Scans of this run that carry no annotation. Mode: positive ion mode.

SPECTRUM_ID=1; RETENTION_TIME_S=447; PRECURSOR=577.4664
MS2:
319.1062 -> I=4
361.0831 -> I=4
381.0753 -> I=4
383.1765 -> I=8
385.2013 -> I=5
395.0422 -> I=3
409.1434 -> I=9
411.1441 -> I=10
418.0932 -> I=4
419.1090 -> I=7
437.0971 -> I=16
438.0861 -> I=4
455.0580 -> I=4
462.1157 -> I=3
463.0773 -> I=7
477.0765 -> I=5
479.0616 -> I=16
480.0865 -> I=5
480.9684 -> I=3
517.1168 -> I=4
518.0035 -> I=4
531.1220 -> I=9
533.1093 -> I=4
535.0858 -> I=5
541.0540 -> I=9
541.9667 -> I=4
548.0820 -> I=3
549.1579 -> I=7
558.1071 -> I=8
559.1139 -> I=100
560.1050 -> I=47
561.1212 -> I=15
$$$$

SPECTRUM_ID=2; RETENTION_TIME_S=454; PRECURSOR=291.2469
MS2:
123.0884 -> I=50
124.1354 -> I=6
141.0868 -> I=5
151.0597 -> I=9
163.0183 -> I=4
167.0396 -> I=15
169.0658 -> I=14
181.0043 -> I=3
189.0424 -> I=5
193.0480 -> I=58
194.0279 -> I=9
194.9820 -> I=45
195.9748 -> I=5
203.0782 -> I=3
205.0350 -> I=11
213.0736 -> I=14
221.0098 -> I=16
227.0538 -> I=9
229.1333 -> I=9
231.0623 -> I=15
245.0861 -> I=8
247.0617 -> I=5
249.0695 -> I=8
255.0729 -> I=15
273.0535 -> I=100
274.0773 -> I=15
$$$$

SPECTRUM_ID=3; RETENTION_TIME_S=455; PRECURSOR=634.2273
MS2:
333.9204 -> I=7
344.0748 -> I=12
345.2369 -> I=4
363.9875 -> I=4
397.1814 -> I=3
437.9546 -> I=38
439.0477 -> I=7
468.0429 -> I=3
495.1709 -> I=4
496.0704 -> I=3
520.9738 -> I=4
533.9945 -> I=4
535.0819 -> I=6
535.9918 -> I=100
537.0150 -> I=28
537.9903 -> I=8
562.9977 -> I=13
564.0175 -> I=6
572.0819 -> I=8
574.0894 -> I=4
575.0088 -> I=4
586.9814 -> I=4
587.9014 -> I=3
591.0887 -> I=5
615.1498 -> I=13
615.9648 -> I=15
616.2557 -> I=5
617.0563 -> I=16
618.0501 -> I=4
$$$$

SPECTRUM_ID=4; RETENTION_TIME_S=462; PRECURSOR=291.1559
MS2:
105.0855 -> I=3
123.0992 -> I=47
124.1530 -> I=6
151.0038 -> I=7
163.0655 -> I=4
167.0395 -> I=14
169.0435 -> I=9
177.0374 -> I=3
189.0642 -> I=7
193.0217 -> I=66
193.9952 -> I=5
194.9962 -> I=42
204.9952 -> I=10
213.0663 -> I=12
221.0221 -> I=14
227.0816 -> I=13
229.1260 -> I=3
231.0453 -> I=10
245.0826 -> I=12
247.0525 -> I=7
249.1611 -> I=8
255.0480 -> I=10
271.1281 -> I=7
273.0563 -> I=100
274.0640 -> I=14
$$$$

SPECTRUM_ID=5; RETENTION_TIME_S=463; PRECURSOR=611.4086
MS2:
289.0747 -> I=9
291.1129 -> I=8
302.9545 -> I=6
315.0467 -> I=3
321.0447 -> I=8
331.0732 -> I=4
348.9876 -> I=13
349.9747 -> I=5
373.0075 -> I=4
411.1168 -> I=15
412.1175 -> I=5
425.1321 -> I=5
429.0898 -> I=6
443.1311 -> I=5
453.0583 -> I=19
454.0432 -> I=5
471.0365 -> I=100
472.0203 -> I=21
473.0414 -> I=11
489.0614 -> I=18
490.0510 -> I=6
513.0295 -> I=48
514.0541 -> I=17
515.0377 -> I=6
565.1005 -> I=4
575.0269 -> I=5
577.0070 -> I=3
592.0758 -> I=3
593.0598 -> I=68
594.0353 -> I=27
595.0709 -> I=15
$$$$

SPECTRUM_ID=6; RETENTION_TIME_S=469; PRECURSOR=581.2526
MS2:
167.0746 -> I=4
193.0679 -> I=6
195.0204 -> I=10
273.1018 -> I=6
291.0934 -> I=100
292.1021 -> I=10
563.0684 -> I=3
$$$$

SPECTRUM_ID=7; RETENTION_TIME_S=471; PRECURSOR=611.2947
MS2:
289.0594 -> I=8
291.1096 -> I=15
302.9935 -> I=10
317.0454 -> I=24
321.1227 -> I=18
330.9413 -> I=14
348.9743 -> I=18
373.0405 -> I=8
411.0924 -> I=19
425.0603 -> I=13
439.0415 -> I=11
453.0885 -> I=22
465.0522 -> I=10
471.0566 -> I=87
471.9977 -> I=19
481.1435 -> I=9
488.9569 -> I=22
511.1955 -> I=12
513.0568 -> I=53
514.0390 -> I=12
546.2125 -> I=8
552.6685 -> I=9
564.5727 -> I=8
567.2101 -> I=8
569.9882 -> I=9
575.0996 -> I=22
577.1523 -> I=9
579.0155 -> I=8
581.9678 -> I=11
592.1607 -> I=32
593.1061 -> I=100
594.0663 -> I=44
594.4612 -> I=9
594.8748 -> I=14
595.5720 -> I=8
601.3542 -> I=9
$$$$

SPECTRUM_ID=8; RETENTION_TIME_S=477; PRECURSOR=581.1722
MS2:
167.0561 -> I=4
185.1645 -> I=4
193.0000 -> I=7
195.0573 -> I=6
273.0738 -> I=9
291.0988 -> I=100
292.1030 -> I=13
300.1164 -> I=5
319.0323 -> I=6
348.0131 -> I=4
369.1372 -> I=7
371.1371 -> I=5
384.1735 -> I=4
407.1505 -> I=5
423.1324 -> I=5
425.1093 -> I=5
441.0836 -> I=7
465.0640 -> I=6
467.0944 -> I=4
483.0274 -> I=18
522.0143 -> I=8
536.0498 -> I=5
540.1497 -> I=5
551.0415 -> I=7
552.5107 -> I=5
553.1234 -> I=9
561.7972 -> I=7
562.1206 -> I=24
562.9315 -> I=9
563.1528 -> I=28
564.1321 -> I=17
564.9677 -> I=7
565.2224 -> I=6
571.5786 -> I=4
571.9512 -> I=12
573.5047 -> I=8
$$$$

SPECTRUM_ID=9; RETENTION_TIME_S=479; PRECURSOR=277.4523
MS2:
119.1404 -> I=7
123.1646 -> I=10
133.1674 -> I=11
135.1457 -> I=13
145.1250 -> I=6
147.1327 -> I=14
149.1456 -> I=18
153.1001 -> I=9
157.1416 -> I=8
159.1562 -> I=5
161.1677 -> I=12
163.1698 -> I=22
171.1121 -> I=15
173.1341 -> I=8
175.1487 -> I=24
177.1791 -> I=10
179.1270 -> I=9
181.1747 -> I=8
185.1572 -> I=11
189.1347 -> I=22
193.1087 -> I=25
195.1416 -> I=13
203.1588 -> I=13
207.1513 -> I=50
208.0949 -> I=6
215.1491 -> I=10
217.2156 -> I=53
218.2223 -> I=11
221.1228 -> I=35
231.1911 -> I=25
232.1690 -> I=5
235.1603 -> I=9
241.1839 -> I=81
242.1712 -> I=11
259.1833 -> I=100
260.1671 -> I=24
$$$$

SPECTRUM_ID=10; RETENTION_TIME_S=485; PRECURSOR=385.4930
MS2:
133.1203 -> I=8
149.1443 -> I=10
159.1008 -> I=6
161.1601 -> I=10
163.1599 -> I=8
173.1116 -> I=6
185.0981 -> I=8
187.1289 -> I=7
189.1105 -> I=9
199.0963 -> I=8
201.1197 -> I=14
203.1749 -> I=11
213.1253 -> I=10
215.1816 -> I=14
217.1969 -> I=9
227.0855 -> I=8
231.1503 -> I=14
235.1403 -> I=8
245.1116 -> I=7
249.1158 -> I=8
253.2189 -> I=9
255.1807 -> I=7
263.1756 -> I=11
267.1223 -> I=11
283.2234 -> I=7
285.1801 -> I=9
291.1551 -> I=7
315.0217 -> I=7
321.2140 -> I=16
337.1888 -> I=24
339.2402 -> I=19
340.2539 -> I=7
349.1997 -> I=39
350.2125 -> I=16
367.2183 -> I=100
368.2657 -> I=26
$$$$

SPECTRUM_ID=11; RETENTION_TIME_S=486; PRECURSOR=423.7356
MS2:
166.0531 -> I=20
176.1468 -> I=18
194.9791 -> I=15
207.0531 -> I=12
223.0802 -> I=14
251.0862 -> I=11
254.0277 -> I=13
265.9905 -> I=19
267.0218 -> I=12
268.1774 -> I=11
269.3340 -> I=16
277.2742 -> I=16
279.1498 -> I=17
295.1270 -> I=78
303.1301 -> I=22
310.9807 -> I=20
313.0735 -> I=100
330.0219 -> I=13
334.1135 -> I=16
345.1470 -> I=16
351.0660 -> I=24
353.1143 -> I=32
364.1622 -> I=21
364.9903 -> I=12
369.1711 -> I=29
376.2570 -> I=22
382.1888 -> I=33
384.4288 -> I=38
396.3502 -> I=26
399.4554 -> I=43
400.3028 -> I=21
403.6689 -> I=38
404.1950 -> I=25
405.2230 -> I=61
407.2080 -> I=51
415.2408 -> I=11
$$$$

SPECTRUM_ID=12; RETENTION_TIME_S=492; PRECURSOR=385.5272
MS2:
147.1071 -> I=8
199.0659 -> I=8
201.0873 -> I=9
213.1519 -> I=10
215.0938 -> I=11
217.1273 -> I=11
219.1255 -> I=7
221.1113 -> I=11
231.1365 -> I=8
243.0855 -> I=10
245.1391 -> I=30
246.1398 -> I=12
249.0852 -> I=10
255.2116 -> I=8
259.1345 -> I=8
261.0651 -> I=24
263.0853 -> I=35
273.0194 -> I=9
287.1123 -> I=46
288.0587 -> I=23
289.0702 -> I=18
291.1115 -> I=21
315.0790 -> I=61
316.0930 -> I=15
321.2592 -> I=15
325.1846 -> I=14
327.0521 -> I=9
329.0558 -> I=9
339.2041 -> I=19
343.0995 -> I=22
344.1914 -> I=10
349.2080 -> I=34
365.9785 -> I=15
367.2260 -> I=100
368.2115 -> I=20
383.9346 -> I=8
$$$$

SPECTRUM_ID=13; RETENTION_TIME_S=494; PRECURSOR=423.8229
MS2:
159.1443 -> I=9
165.1370 -> I=13
189.1288 -> I=14
207.0887 -> I=10
209.0923 -> I=8
213.0933 -> I=10
260.1103 -> I=10
265.2570 -> I=12
266.0400 -> I=9
267.1708 -> I=13
276.0612 -> I=9
277.1302 -> I=16
283.0903 -> I=9
293.8877 -> I=10
311.1486 -> I=18
313.0327 -> I=100
317.0771 -> I=8
341.1242 -> I=9
347.2348 -> I=10
353.2069 -> I=24
362.1866 -> I=11
369.1155 -> I=9
378.1365 -> I=9
381.1135 -> I=11
386.4113 -> I=15
387.1339 -> I=16
388.2595 -> I=12
389.0671 -> I=10
395.2265 -> I=9
396.9030 -> I=23
400.9211 -> I=12
404.2081 -> I=35
405.2183 -> I=98
406.1795 -> I=18
407.2351 -> I=50
413.9840 -> I=10
$$$$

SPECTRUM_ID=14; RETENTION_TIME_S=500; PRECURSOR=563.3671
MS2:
203.0534 -> I=8
231.0506 -> I=4
247.0851 -> I=7
248.1216 -> I=5
249.1216 -> I=13
273.0682 -> I=16
275.0840 -> I=15
303.1449 -> I=5
353.0588 -> I=13
353.2380 -> I=4
353.9958 -> I=3
371.1585 -> I=100
372.1794 -> I=21
395.1362 -> I=3
405.1419 -> I=3
423.1204 -> I=31
424.1036 -> I=9
441.1427 -> I=4
447.1829 -> I=4
465.0927 -> I=11
475.1150 -> I=43
476.0611 -> I=14
477.0430 -> I=5
493.0799 -> I=76
494.0561 -> I=22
518.2040 -> I=4
527.0370 -> I=6
544.1005 -> I=5
545.1256 -> I=85
546.1184 -> I=24
546.2913 -> I=3
547.0935 -> I=9
$$$$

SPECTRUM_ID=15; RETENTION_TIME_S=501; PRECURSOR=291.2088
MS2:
123.1230 -> I=40
151.0023 -> I=10
163.0125 -> I=3
166.9969 -> I=9
169.1403 -> I=7
189.0745 -> I=7
193.0220 -> I=75
194.0318 -> I=5
194.9953 -> I=48
195.9924 -> I=3
203.0920 -> I=5
205.0086 -> I=12
205.9917 -> I=4
213.0858 -> I=20
221.0005 -> I=13
227.0233 -> I=9
229.1114 -> I=7
231.0395 -> I=8
236.9970 -> I=3
245.0567 -> I=15
247.0314 -> I=4
249.1140 -> I=6
255.0637 -> I=17
271.0513 -> I=4
273.0839 -> I=100
274.0656 -> I=12
$$$$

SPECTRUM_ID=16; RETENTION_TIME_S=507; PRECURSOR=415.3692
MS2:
115.1062 -> I=4
119.1359 -> I=100
120.1310 -> I=7
127.0517 -> I=12
133.1039 -> I=24
151.1438 -> I=4
247.0796 -> I=9
259.0193 -> I=6
277.0412 -> I=9
278.0407 -> I=4
279.0937 -> I=3
294.6996 -> I=4
295.0418 -> I=33
296.1057 -> I=5
397.1458 -> I=22
398.2269 -> I=3
$$$$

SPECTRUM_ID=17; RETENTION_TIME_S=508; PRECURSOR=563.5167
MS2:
203.0843 -> I=4
249.1198 -> I=4
273.1021 -> I=13
275.0495 -> I=11
303.0926 -> I=4
353.1866 -> I=8
371.1481 -> I=100
372.1978 -> I=18
383.1366 -> I=4
423.1136 -> I=22
424.0412 -> I=4
475.0815 -> I=26
476.0386 -> I=8
493.0728 -> I=27
494.0649 -> I=9
545.1215 -> I=52
546.1239 -> I=12
547.1292 -> I=8
$$$$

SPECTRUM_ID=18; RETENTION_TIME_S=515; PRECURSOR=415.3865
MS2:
119.1422 -> I=100
120.1009 -> I=10
127.0663 -> I=7
133.1105 -> I=12
151.0114 -> I=5
228.0979 -> I=3
247.0275 -> I=10
277.0533 -> I=13
279.1003 -> I=8
295.0408 -> I=32
397.1682 -> I=21
398.2178 -> I=3
$$$$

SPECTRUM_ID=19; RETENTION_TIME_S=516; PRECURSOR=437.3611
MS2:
187.1276 -> I=24
219.0950 -> I=22
225.2097 -> I=23
259.0671 -> I=17
265.1315 -> I=23
267.1970 -> I=27
279.0276 -> I=20
283.1483 -> I=83
284.1809 -> I=35
285.1030 -> I=53
291.1663 -> I=19
303.0868 -> I=86
304.0676 -> I=20
305.2000 -> I=18
311.1667 -> I=19
313.1837 -> I=39
321.0612 -> I=22
331.0732 -> I=33
353.1506 -> I=21
355.2947 -> I=29
365.1931 -> I=19
375.1958 -> I=17
377.1202 -> I=20
377.9878 -> I=21
382.2578 -> I=20
391.2183 -> I=62
392.1427 -> I=18
393.1262 -> I=25
394.0853 -> I=21
403.1702 -> I=26
410.1494 -> I=17
418.3106 -> I=44
419.2398 -> I=98
420.2560 -> I=41
421.2004 -> I=100
427.7145 -> I=17
$$$$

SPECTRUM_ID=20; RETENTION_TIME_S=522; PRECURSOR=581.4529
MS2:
167.0430 -> I=5
169.0628 -> I=4
193.0503 -> I=11
194.9983 -> I=6
220.9789 -> I=4
245.0716 -> I=5
273.0781 -> I=36
274.1104 -> I=3
291.0725 -> I=100
292.0889 -> I=17
315.0615 -> I=3
395.2091 -> I=6
413.1490 -> I=48
414.1594 -> I=14
441.1028 -> I=43
442.0925 -> I=11
483.0867 -> I=10
484.1389 -> I=7
545.1669 -> I=12
546.0665 -> I=4
563.1292 -> I=92
564.1029 -> I=20
565.0416 -> I=9
$$$$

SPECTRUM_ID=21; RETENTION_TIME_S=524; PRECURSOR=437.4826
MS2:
149.1780 -> I=13
223.1105 -> I=11
227.1763 -> I=19
228.9551 -> I=12
239.2396 -> I=17
247.1520 -> I=11
249.0613 -> I=13
263.1372 -> I=13
265.2662 -> I=12
267.1371 -> I=15
277.0089 -> I=19
278.9675 -> I=10
283.1292 -> I=13
284.1786 -> I=11
285.1572 -> I=13
297.1054 -> I=12
303.0961 -> I=27
311.1340 -> I=22
321.1529 -> I=13
336.0760 -> I=12
359.1746 -> I=12
375.2661 -> I=14
377.1289 -> I=16
381.1659 -> I=14
391.0225 -> I=16
392.0383 -> I=11
393.0329 -> I=13
401.1959 -> I=13
402.1811 -> I=11
403.2238 -> I=22
415.0157 -> I=14
418.1170 -> I=31
419.2001 -> I=100
420.1247 -> I=41
420.4126 -> I=13
421.2318 -> I=96
$$$$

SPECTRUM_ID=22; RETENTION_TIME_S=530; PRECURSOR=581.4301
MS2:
169.0182 -> I=3
192.9974 -> I=6
195.0484 -> I=5
204.9892 -> I=4
227.0835 -> I=5
245.1286 -> I=4
255.0691 -> I=4
273.0818 -> I=22
274.0941 -> I=7
290.6808 -> I=5
291.0693 -> I=100
292.0675 -> I=15
375.2098 -> I=3
395.2553 -> I=5
396.1234 -> I=4
412.1070 -> I=4
413.1645 -> I=48
414.1634 -> I=9
423.1329 -> I=4
441.1044 -> I=41
442.0785 -> I=10
483.1195 -> I=12
521.1619 -> I=3
540.9437 -> I=4
545.0911 -> I=14
546.1625 -> I=7
547.1498 -> I=6
551.3152 -> I=3
553.6125 -> I=4
561.7598 -> I=3
562.1917 -> I=8
562.5632 -> I=3
563.1542 -> I=65
564.0483 -> I=27
564.2245 -> I=7
565.0651 -> I=5
$$$$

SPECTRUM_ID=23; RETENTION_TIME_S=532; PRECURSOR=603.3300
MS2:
313.0726 -> I=59
322.2100 -> I=10
381.2682 -> I=9
399.2418 -> I=17
409.1372 -> I=11
427.2532 -> I=32
428.2531 -> I=16
445.2281 -> I=69
446.2091 -> I=20
464.9906 -> I=15
472.9619 -> I=10
487.1770 -> I=10
492.1514 -> I=11
505.9588 -> I=11
507.0525 -> I=12
514.0217 -> I=10
541.0813 -> I=11
543.3307 -> I=10
545.0876 -> I=11
546.5854 -> I=12
556.3032 -> I=10
558.0635 -> I=15
561.3132 -> I=16
562.0463 -> I=10
562.2910 -> I=12
567.3216 -> I=16
568.2797 -> I=13
577.1348 -> I=10
584.2185 -> I=44
584.9601 -> I=24
585.2131 -> I=100
586.2469 -> I=38
586.9257 -> I=14
587.2772 -> I=19
593.0615 -> I=11
594.2144 -> I=17
$$$$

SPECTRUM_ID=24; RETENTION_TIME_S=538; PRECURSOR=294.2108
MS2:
105.1353 -> I=13
107.0685 -> I=3
119.0937 -> I=8
121.1505 -> I=4
123.1595 -> I=6
125.1067 -> I=3
133.1277 -> I=9
137.1418 -> I=7
147.0586 -> I=13
161.1114 -> I=9
163.0969 -> I=6
165.0561 -> I=10
168.0694 -> I=6
175.1865 -> I=3
177.1339 -> I=4
182.0852 -> I=3
183.1004 -> I=3
189.2117 -> I=3
197.1057 -> I=5
217.1342 -> I=3
233.1630 -> I=9
237.0710 -> I=3
242.2257 -> I=4
247.0842 -> I=3
249.0346 -> I=4
257.1166 -> I=5
259.2143 -> I=21
264.2701 -> I=42
265.0500 -> I=4
274.1120 -> I=5
274.9390 -> I=3
275.2280 -> I=15
276.2590 -> I=100
277.1619 -> I=8
$$$$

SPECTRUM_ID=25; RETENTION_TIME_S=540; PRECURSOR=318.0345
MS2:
106.1221 -> I=100
107.1356 -> I=9
120.1550 -> I=8
149.0787 -> I=4
189.2094 -> I=4
197.0000 -> I=6
212.1155 -> I=4
216.9597 -> I=27
238.8974 -> I=5
244.8473 -> I=7
257.0509 -> I=6
263.1370 -> I=9
270.2812 -> I=10
272.2698 -> I=6
272.8957 -> I=7
274.0522 -> I=5
275.0529 -> I=4
280.1978 -> I=7
281.1718 -> I=11
281.8251 -> I=4
282.3071 -> I=13
288.9074 -> I=4
298.1734 -> I=78
299.1291 -> I=21
299.8755 -> I=5
300.3140 -> I=53
301.1639 -> I=4
301.6779 -> I=5
306.0844 -> I=8
$$$$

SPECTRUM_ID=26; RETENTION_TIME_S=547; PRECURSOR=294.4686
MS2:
131.0853 -> I=6
133.1390 -> I=5
137.0631 -> I=23
149.1673 -> I=8
161.1440 -> I=4
165.1246 -> I=16
167.1404 -> I=8
171.0609 -> I=5
175.1723 -> I=5
177.0354 -> I=5
183.0077 -> I=5
183.2097 -> I=8
195.9738 -> I=5
197.0216 -> I=4
211.1781 -> I=4
217.0781 -> I=5
219.0311 -> I=4
220.9280 -> I=6
223.1288 -> I=7
231.1350 -> I=7
239.1715 -> I=16
241.0685 -> I=7
247.1465 -> I=5
249.2738 -> I=10
251.0158 -> I=6
259.1867 -> I=20
260.0567 -> I=5
264.2819 -> I=5
265.2155 -> I=5
267.3038 -> I=4
274.8526 -> I=4
275.1604 -> I=23
275.9870 -> I=6
277.1936 -> I=100
281.2121 -> I=4
292.9269 -> I=6
$$$$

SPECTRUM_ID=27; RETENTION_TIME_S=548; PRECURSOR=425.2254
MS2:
149.1478 -> I=10
157.1103 -> I=11
169.1189 -> I=6
173.1593 -> I=6
189.1223 -> I=8
199.1956 -> I=11
209.0904 -> I=7
211.1469 -> I=71
212.0859 -> I=10
225.1700 -> I=17
229.1399 -> I=8
241.1312 -> I=8
245.1679 -> I=7
249.0993 -> I=6
251.1645 -> I=9
261.1514 -> I=8
265.1290 -> I=21
267.1735 -> I=9
268.2733 -> I=7
269.1957 -> I=100
270.1427 -> I=16
283.1093 -> I=17
285.1151 -> I=9
311.1337 -> I=9
319.1661 -> I=11
325.1448 -> I=6
337.1788 -> I=11
379.2399 -> I=7
387.2052 -> I=7
389.2145 -> I=21
396.2319 -> I=8
405.2606 -> I=54
406.2638 -> I=15
407.1827 -> I=45
407.3360 -> I=9
408.3164 -> I=17
$$$$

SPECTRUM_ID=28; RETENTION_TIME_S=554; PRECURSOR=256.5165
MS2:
109.1452 -> I=14
119.1435 -> I=14
129.9022 -> I=15
157.0834 -> I=36
159.1929 -> I=53
171.0846 -> I=14
172.2091 -> I=25
173.2085 -> I=30
181.0844 -> I=48
184.0527 -> I=16
185.1450 -> I=9
196.9034 -> I=21
199.2035 -> I=48
200.1774 -> I=17
208.8664 -> I=100
211.0215 -> I=13
213.1914 -> I=44
215.8340 -> I=30
219.1775 -> I=19
228.8659 -> I=39
233.8250 -> I=25
235.2481 -> I=8
236.8781 -> I=79
237.2150 -> I=33
238.0770 -> I=19
238.2736 -> I=44
239.1319 -> I=86
241.9209 -> I=81
245.8018 -> I=12
250.1198 -> I=19
251.9280 -> I=17
254.7443 -> I=43
$$$$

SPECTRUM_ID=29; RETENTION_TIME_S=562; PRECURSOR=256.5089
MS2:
143.0305 -> I=13
156.0347 -> I=31
170.1465 -> I=25
171.2190 -> I=22
183.9904 -> I=15
185.1302 -> I=27
197.0522 -> I=12
199.2326 -> I=13
209.0365 -> I=47
209.1766 -> I=19
211.0216 -> I=20
213.1042 -> I=50
213.8758 -> I=15
215.8080 -> I=35
215.9530 -> I=12
219.0969 -> I=49
233.8138 -> I=96
234.2203 -> I=14
235.1772 -> I=12
236.8158 -> I=18
237.1527 -> I=100
237.9521 -> I=41
238.1303 -> I=29
239.1856 -> I=28
239.9031 -> I=14
240.2149 -> I=12
251.8343 -> I=21
$$$$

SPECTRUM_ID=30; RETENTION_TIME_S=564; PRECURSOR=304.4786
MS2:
122.0668 -> I=15
175.0845 -> I=5
185.1157 -> I=6
209.1156 -> I=6
212.2052 -> I=100
213.1680 -> I=14
219.1497 -> I=8
234.9476 -> I=16
243.1209 -> I=11
244.9589 -> I=7
256.9909 -> I=9
258.0429 -> I=10
259.0588 -> I=5
263.0575 -> I=10
269.1782 -> I=12
275.1156 -> I=7
275.9403 -> I=43
276.8785 -> I=7
277.0843 -> I=9
278.1034 -> I=5
278.9009 -> I=12
279.8459 -> I=7
280.7777 -> I=17
285.2780 -> I=70
286.0549 -> I=8
289.0922 -> I=27
296.7407 -> I=6
301.9905 -> I=10
$$$$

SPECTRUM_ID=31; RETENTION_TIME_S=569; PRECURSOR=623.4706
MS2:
181.9907 -> I=4
277.0831 -> I=4
295.2630 -> I=7
332.1141 -> I=5
351.0479 -> I=4
362.9906 -> I=3
369.1463 -> I=38
370.2215 -> I=8
376.1275 -> I=11
405.1571 -> I=8
417.1164 -> I=4
423.1741 -> I=100
424.2608 -> I=17
425.1180 -> I=4
441.1117 -> I=15
442.2035 -> I=3
472.8342 -> I=3
477.1849 -> I=49
478.1151 -> I=6
478.3154 -> I=9
495.1693 -> I=32
496.1697 -> I=10
513.8342 -> I=5
537.1475 -> I=3
539.1163 -> I=7
547.2403 -> I=3
551.1788 -> I=49
552.1505 -> I=15
569.1682 -> I=66
570.1157 -> I=10
582.6138 -> I=4
586.1469 -> I=5
603.8779 -> I=5
604.3558 -> I=8
604.9063 -> I=4
605.2396 -> I=7
$$$$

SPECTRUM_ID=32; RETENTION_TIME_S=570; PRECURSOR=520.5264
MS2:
184.0692 -> I=100
185.0859 -> I=4
502.2678 -> I=94
503.3016 -> I=24
504.0314 -> I=3
504.3056 -> I=4
$$$$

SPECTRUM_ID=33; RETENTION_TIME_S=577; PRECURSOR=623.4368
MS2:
313.0652 -> I=8
332.0956 -> I=5
335.1625 -> I=14
369.2062 -> I=15
370.1378 -> I=4
414.1125 -> I=4
423.1532 -> I=17
424.1979 -> I=7
446.4927 -> I=4
470.1432 -> I=7
477.1447 -> I=8
495.1903 -> I=9
508.9632 -> I=4
513.1570 -> I=4
526.1317 -> I=3
551.1461 -> I=10
562.7335 -> I=3
569.1483 -> I=6
570.0977 -> I=6
576.1459 -> I=4
577.1883 -> I=5
586.2585 -> I=9
588.3326 -> I=4
596.6785 -> I=3
603.8336 -> I=4
604.2932 -> I=100
605.2675 -> I=31
605.8600 -> I=5
606.3250 -> I=17
607.2839 -> I=10
621.3478 -> I=68
$$$$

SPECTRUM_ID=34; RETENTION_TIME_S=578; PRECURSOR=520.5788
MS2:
184.0824 -> I=29
502.2759 -> I=100
502.8542 -> I=4
503.2648 -> I=35
504.2364 -> I=4
$$$$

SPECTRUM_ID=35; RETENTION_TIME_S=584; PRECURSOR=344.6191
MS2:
102.1076 -> I=56
118.0866 -> I=3
120.1342 -> I=100
244.9280 -> I=9
286.8983 -> I=4
300.3140 -> I=80
301.3027 -> I=22
317.7091 -> I=3
319.8656 -> I=3
322.2715 -> I=4
$$$$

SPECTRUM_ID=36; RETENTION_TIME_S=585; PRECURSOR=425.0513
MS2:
169.1480 -> I=16
171.1321 -> I=21
173.1141 -> I=10
185.1250 -> I=13
197.0609 -> I=8
209.1351 -> I=8
211.1100 -> I=14
227.0965 -> I=19
228.1654 -> I=9
229.1420 -> I=86
230.1706 -> I=23
239.0962 -> I=7
244.0836 -> I=13
245.0960 -> I=10
255.1055 -> I=10
265.1674 -> I=14
267.1162 -> I=34
268.2159 -> I=7
269.1321 -> I=8
281.1121 -> I=14
283.0768 -> I=14
285.0025 -> I=9
293.1457 -> I=7
294.1307 -> I=8
319.2147 -> I=11
323.2473 -> I=8
337.1296 -> I=17
389.2106 -> I=19
390.2754 -> I=9
397.9040 -> I=7
404.8912 -> I=7
405.2620 -> I=28
406.2358 -> I=14
407.2367 -> I=100
408.1239 -> I=17
408.3627 -> I=8
$$$$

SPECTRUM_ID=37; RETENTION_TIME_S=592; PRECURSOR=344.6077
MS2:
102.1325 -> I=38
109.0842 -> I=5
120.0931 -> I=44
121.1535 -> I=5
162.9891 -> I=4
163.1498 -> I=3
216.0219 -> I=3
240.2098 -> I=7
244.9761 -> I=100
246.0117 -> I=5
258.1896 -> I=3
269.8059 -> I=3
282.3550 -> I=8
284.2728 -> I=3
286.1973 -> I=6
298.1157 -> I=4
299.2092 -> I=4
300.3458 -> I=27
301.2005 -> I=4
324.7432 -> I=3
326.0268 -> I=8
327.1574 -> I=7
341.0464 -> I=4
$$$$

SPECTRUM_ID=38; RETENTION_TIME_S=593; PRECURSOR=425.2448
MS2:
155.0777 -> I=6
181.1711 -> I=8
184.1848 -> I=85
185.1871 -> I=15
187.1223 -> I=17
193.0733 -> I=6
197.1535 -> I=13
207.0828 -> I=8
209.1603 -> I=33
210.0895 -> I=9
213.1963 -> I=8
225.1053 -> I=8
227.1326 -> I=16
229.1670 -> I=7
243.1288 -> I=44
244.1067 -> I=61
245.1056 -> I=65
249.1680 -> I=13
256.2749 -> I=18
257.1197 -> I=10
267.1847 -> I=100
268.1572 -> I=27
279.1086 -> I=8
281.1537 -> I=7
285.1553 -> I=60
286.1530 -> I=7
319.1669 -> I=9
348.0613 -> I=12
366.1209 -> I=19
367.1047 -> I=11
389.2297 -> I=25
390.3239 -> I=9
405.1907 -> I=27
406.3025 -> I=81
407.2784 -> I=57
408.3362 -> I=15
$$$$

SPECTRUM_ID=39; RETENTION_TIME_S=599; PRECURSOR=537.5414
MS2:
155.1225 -> I=4
171.0225 -> I=6
183.0409 -> I=4
199.0518 -> I=18
213.0823 -> I=5
215.0851 -> I=8
216.1149 -> I=5
227.0587 -> I=8
229.1149 -> I=5
243.0087 -> I=18
259.1125 -> I=11
263.2097 -> I=5
271.0939 -> I=30
272.2596 -> I=3
287.1689 -> I=46
288.1585 -> I=4
303.0824 -> I=17
304.0334 -> I=11
305.0945 -> I=5
319.1288 -> I=3
331.1944 -> I=19
361.2383 -> I=6
381.2718 -> I=10
425.1640 -> I=100
426.1569 -> I=22
427.2121 -> I=6
428.1471 -> I=4
465.1628 -> I=23
466.1496 -> I=19
479.3029 -> I=6
527.7094 -> I=5
$$$$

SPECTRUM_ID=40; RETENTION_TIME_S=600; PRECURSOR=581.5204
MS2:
169.0095 -> I=6
199.0782 -> I=21
199.8343 -> I=7
213.0286 -> I=4
214.1157 -> I=4
215.0404 -> I=9
227.1114 -> I=12
228.9902 -> I=5
243.0944 -> I=31
245.1472 -> I=6
257.1958 -> I=10
259.0665 -> I=7
271.1166 -> I=16
273.0359 -> I=7
287.1901 -> I=11
288.0762 -> I=5
303.0594 -> I=8
315.0933 -> I=10
331.1269 -> I=31
332.0843 -> I=6
333.1162 -> I=4
347.1944 -> I=22
348.1554 -> I=6
375.1761 -> I=20
378.3040 -> I=7
379.2407 -> I=6
453.0533 -> I=4
469.1850 -> I=100
470.1514 -> I=16
509.2246 -> I=13
510.0727 -> I=7
510.3637 -> I=5
523.2720 -> I=4
524.8342 -> I=4
552.2717 -> I=5
563.3968 -> I=6
$$$$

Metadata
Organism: Fungi
Acquired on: amaZon X
Preparation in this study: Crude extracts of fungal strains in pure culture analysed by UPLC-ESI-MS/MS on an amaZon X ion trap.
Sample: method: UPLC-ESI-MS/MS, amaZon X; material: crude extract of pure fungal culture; setting: root endosphere isolate
Title: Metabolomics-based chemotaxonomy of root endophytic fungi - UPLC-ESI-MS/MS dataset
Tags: Endophytes, Fungi
